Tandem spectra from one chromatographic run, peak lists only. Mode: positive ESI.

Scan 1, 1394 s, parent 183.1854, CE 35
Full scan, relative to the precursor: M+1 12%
74.047 [13]; 101.048 [100]; 102.081 [95]

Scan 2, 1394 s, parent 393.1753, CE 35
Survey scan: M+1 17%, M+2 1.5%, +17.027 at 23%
129.120 [5]; 147.140 [4]; 231.023 [22]; 249.087 [29];
358.967 [4]; 375.867 [10]; 376.694 [100]

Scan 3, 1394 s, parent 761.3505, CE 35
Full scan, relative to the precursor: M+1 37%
386.234 [8]; 388.161 [3]; 517.298 [100]; 638.364 [70];
639.295 [23]; 743.309 [10]

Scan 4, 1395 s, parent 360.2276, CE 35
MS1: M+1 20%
114.059 [7]; 130.094 [15]; 132.049 [16]; 146.184 [8];
159.097 [50]; 160.127 [7]; 185.053 [11]; 187.132 [16];
188.116 [86]; 189.137 [10]; 205.124 [20]; 210.018 [6];
213.030 [7]; 226.229 [11]; 231.064 [18]; 255.171 [55];
256.122 [43]; 257.100 [7]; 273.207 [100]; 274.252 [16];
301.207 [10]; 314.260 [8]

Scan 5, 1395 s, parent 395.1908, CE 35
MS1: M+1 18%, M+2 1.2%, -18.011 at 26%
129.083 [5]; 146.949 [4]; 231.017 [27]; 249.005 [42];
358.940 [4]; 376.133 [30]; 376.805 [100]

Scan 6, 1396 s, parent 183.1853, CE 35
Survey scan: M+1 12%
74.014 [13]; 75.080 [8]; 101.081 [100]; 102.094 [91]

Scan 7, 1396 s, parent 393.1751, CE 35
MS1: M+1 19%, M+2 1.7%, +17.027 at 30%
127.037 [19]; 144.984 [100]; 231.094 [5]; 271.159 [3];
330.219 [3]; 339.071 [9]; 357.058 [37]; 374.336 [21];
374.995 [82]; 379.217 [4]; 384.033 [6]

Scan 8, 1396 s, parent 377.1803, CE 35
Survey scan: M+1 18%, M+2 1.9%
127.073 [10]; 129.033 [16]; 157.095 [6]; 158.035 [4];
175.092 [16]; 203.150 [9]; 221.065 [12]; 230.944 [42];
248.287 [5]; 248.927 [29]; 299.145 [3]; 317.239 [100];
318.287 [27]; 358.278 [3]; 359.129 [7]

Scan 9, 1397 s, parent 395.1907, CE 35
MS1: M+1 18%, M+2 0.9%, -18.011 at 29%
230.949 [22]; 248.936 [31]; 375.876 [12]; 376.775 [100]

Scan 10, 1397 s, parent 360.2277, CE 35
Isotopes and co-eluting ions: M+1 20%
114.144 [5]; 118.074 [3]; 130.130 [15]; 132.175 [18];
144.115 [3]; 146.035 [10]; 159.081 [42]; 170.123 [5];
185.051 [13]; 187.097 [17]; 188.076 [69]; 205.051 [21];
213.138 [6]; 226.146 [8]; 227.142 [4]; 229.236 [7];
231.116 [20]; 255.162 [49]; 256.151 [40]; 273.186 [100];
301.308 [11]; 314.308 [11]

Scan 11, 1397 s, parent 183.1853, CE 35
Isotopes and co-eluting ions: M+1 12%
74.087 [12]; 75.050 [8]; 101.087 [100]; 102.079 [91]

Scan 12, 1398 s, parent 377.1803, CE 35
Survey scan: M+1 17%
126.982 [15]; 129.051 [26]; 145.085 [4]; 157.069 [6];
158.202 [4]; 175.098 [18]; 176.071 [3]; 203.089 [10];
221.089 [12]; 230.903 [56]; 249.082 [41]; 299.151 [3];
317.137 [100]; 318.169 [27]; 341.018 [3]; 358.237 [4];
359.044 [10]

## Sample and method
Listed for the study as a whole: Physcomitrium patens, blank sample
Mass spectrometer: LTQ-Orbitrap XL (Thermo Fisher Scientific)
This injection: treatment: 34S treatment; strain: Gransden; tissue: gametophore; organism: Physcomitrium patens
Dataset: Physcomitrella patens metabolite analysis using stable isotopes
